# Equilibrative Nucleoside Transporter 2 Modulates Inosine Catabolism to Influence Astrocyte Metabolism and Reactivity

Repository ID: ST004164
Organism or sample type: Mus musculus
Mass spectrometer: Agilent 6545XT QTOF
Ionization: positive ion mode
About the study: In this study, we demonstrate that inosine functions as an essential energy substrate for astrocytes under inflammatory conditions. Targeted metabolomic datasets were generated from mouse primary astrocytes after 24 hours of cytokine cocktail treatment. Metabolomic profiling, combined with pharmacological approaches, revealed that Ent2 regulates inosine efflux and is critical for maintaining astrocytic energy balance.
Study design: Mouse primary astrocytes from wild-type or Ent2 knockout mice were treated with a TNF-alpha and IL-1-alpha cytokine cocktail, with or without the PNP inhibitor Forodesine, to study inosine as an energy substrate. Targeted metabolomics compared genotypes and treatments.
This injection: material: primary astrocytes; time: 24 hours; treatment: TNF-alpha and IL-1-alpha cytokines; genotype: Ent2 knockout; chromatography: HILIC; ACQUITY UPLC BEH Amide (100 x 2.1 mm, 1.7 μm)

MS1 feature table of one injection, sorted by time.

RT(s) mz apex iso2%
198 1000.622 5.9e2 -
198 981.654 5.8e2 -
198 1061.662 5.7e2 -
198 139.941 3.8e2 -
198 1198.572 3.7e2 -
198 1079.631 3.4e2 -
199 964.683 1.2e3 -
199 883.678 6.4e2 -
199 1159.640 4.9e2 -
199 882.679 4.8e2 -
199 814.722 3.7e2 -
199 610.849 3.2e2 -
199 815.721 3.2e2 -
199 1156.642 1.5e3 -
199 238.914 7.9e2 -
199 1062.658 7.9e2 -
199 1160.636 7.5e2 -
199 825.777 6.3e2 -
199 1010.677 4.6e2 -
199 1129.617 3.5e2 -
200 912.700 5.7e2 48
200 1254.618 4.6e2 -
200 962.189 3.7e2 -
200 1354.593 3.5e2 -
200 1108.653 3.2e2 -
200 1158.640 1.6e3 -
201 728.797 9.7e2 -
201 1256.614 7.2e2 -
201 434.867 4.3e2 -
201 1138.670 3.6e2 -
201 1258.613 3.7e2 -
202 632.819 3.5e2 -
202 629.825 1.6e3 -
202 531.848 1.3e3 -
202 1116.707 1.3e3 -
202 826.773 9.6e2 -
203 1187.658 3.1e2 -
204 1120.703 4.8e2 -
204 1089.683 3.0e2 -
205 921.755 8.2e2 -
205 1218.679 2.9e2 -
205 1022.726 6.7e2 -
205 1117.707 6.1e2 -
206 1166.693 3.4e2 -
207 1019.731 6.0e2 -
207 1314.657 3.0e2 -
208 1137.671 3.6e2 -
208 1215.682 3.9e2 -
209 433.872 2.9e2 -
210 1119.705 4.6e2 -
210 1218.680 2.6e2 -
211 1167.692 3.5e2 -
211 1118.705 1.4e3 -
212 1412.634 3.9e2 -
213 1216.681 7.1e2 -
214 1214.683 5.7e2 -
216 1217.682 3.3e2 -
221 1002.756 7.9e2 -
221 1100.731 4.7e2 -
222 906.777 7.7e2 -
222 1004.754 5.4e2 -
222 1200.705 3.2e2 -
222 710.824 8.3e2 -
222 808.802 7.7e2 -
222 650.784 2.9e2 -
223 904.779 1.2e3 -
223 986.781 6.1e2 -
223 692.852 1.6e3 -
223 416.895 1.1e3 -
223 596.875 1.1e3 -
223 888.806 9.4e2 -
223 792.827 7.9e2 -
223 694.851 7.1e2 -
224 498.898 1.2e3 -
224 160.901 1.2e3 -
224 890.939 1.6e3 -
224 302.944 1.5e3 -
225 1038.970 8.7e2 -
225 1120.973 6.6e2 -
226 1187.000 7.1e2 -
226 942.994 2.8e2 -
226 933.006 4.5e2 -
226 981.995 2.8e2 -
227 1089.025 1.2e3 -
227 1171.029 9.3e2 -
227 966.020 4.1e2 -
227 1022.997 1.3e3 -
227 1104.999 8.7e2 -
227 1030.982 5.2e2 -
227 1112.984 5.0e2 -
227 974.007 3.5e2 -
228 948.981 1.4e3 -
228 866.978 1.3e3 -
228 882.952 1.2e3 -
228 964.955 1.1e3 -
228 1046.957 5.8e2 -
228 1128.958 4.4e2 -
228 800.950 1.6e3 -
228 726.933 1.6e3 -
228 808.936 1.2e3 -
228 898.926 1.1e3 -
228 816.922 1.1e3 -
228 890.940 1.0e3 -
228 374.962 8.0e2 -
228 914.899 7.3e2 -
228 466.950 5.6e2 -
228 204.968 5.4e2 -
228 226.988 3.0e2 -
229 734.921 1.4e3 -
229 382.949 1.4e3 -
229 644.931 1.4e3 -
229 652.918 1.3e3 -
229 302.945 1.1e3 -
229 742.907 9.4e2 -
229 660.905 9.1e2 -
229 676.878 8.8e2 -
229 758.882 8.4e2 -
229 824.910 8.4e2 -
229 750.895 8.0e2 -
229 390.936 7.6e2 -
229 512.931 4.8e2 -
229 488.913 1.5e3 -
229 586.889 1.1e3 -
229 668.891 1.0e3 -
229 414.897 9.9e2 -
229 398.922 9.5e2 -
229 578.902 9.4e2 -
229 774.854 7.1e2 -
229 692.853 7.1e2 -
229 766.868 6.5e2 -
229 610.851 6.4e2 -
229 326.905 6.1e2 -
229 406.910 5.9e2 -
229 430.928 5.6e2 -
229 602.863 5.6e2 -
229 684.866 5.4e2 -
229 242.962 4.5e2 -
229 258.934 3.7e2 -
230 234.917 1.1e3 -
230 496.899 1.1e3 -
230 594.876 9.1e2 -
230 504.886 8.1e2 -
230 220.941 7.3e2 -
230 266.922 6.6e2 -
230 446.902 6.6e2 -
230 84.964 5.6e2 -
230 528.905 5.6e2 -
230 544.879 5.4e2 -
230 318.918 4.8e2 -
230 708.826 4.8e2 -
230 700.840 3.9e2 -
230 626.881 2.7e2 -
230 332.894 1.4e3 -
230 340.881 1.3e3 -
230 430.871 8.0e2 -
230 512.874 8.0e2 -
230 282.896 7.3e2 -
230 528.847 6.8e2 -
230 520.860 5.4e2 -
230 626.824 4.5e2 -
230 568.841 4.1e2 -
230 372.886 3.0e2 -
231 348.868 1.5e3 -
231 78.956 1.4e3 -
231 146.926 1.1e3 -
231 462.875 5.6e2 -
231 290.884 4.9e2 -
231 470.863 4.7e2 -
231 388.861 4.6e2 -
231 544.821 4.3e2 -
231 634.810 4.3e2 -
231 486.837 3.9e2 -
231 298.871 3.8e2 -
231 536.834 2.9e2 -
231 560.852 2.6e2 -
231 446.844 6.1e2 -
231 375.098 5.1e2 -
231 552.809 3.1e2 -
232 364.842 1.1e3 -
232 96.928 6.9e2 -
232 462.818 5.4e2 -
232 404.834 5.2e2 -
232 502.811 3.7e2 -
232 470.805 3.5e2 -
232 454.832 3.1e2 -
232 250.891 7.2e2 -
232 380.816 5.7e2 -
232 356.855 4.0e2 -
232 420.808 3.3e2 -
232 412.821 3.3e2 -
232 366.841 3.0e2 -
233 306.857 9.7e2 -
233 372.830 5.6e2 -
233 494.765 3.0e2 -
233 428.795 4.2e2 -
233 229.155 4.0e2 -
234 282.839 1.2e3 -
234 388.803 7.9e2 -
234 266.865 1.2e3 -
234 322.831 1.2e3 -
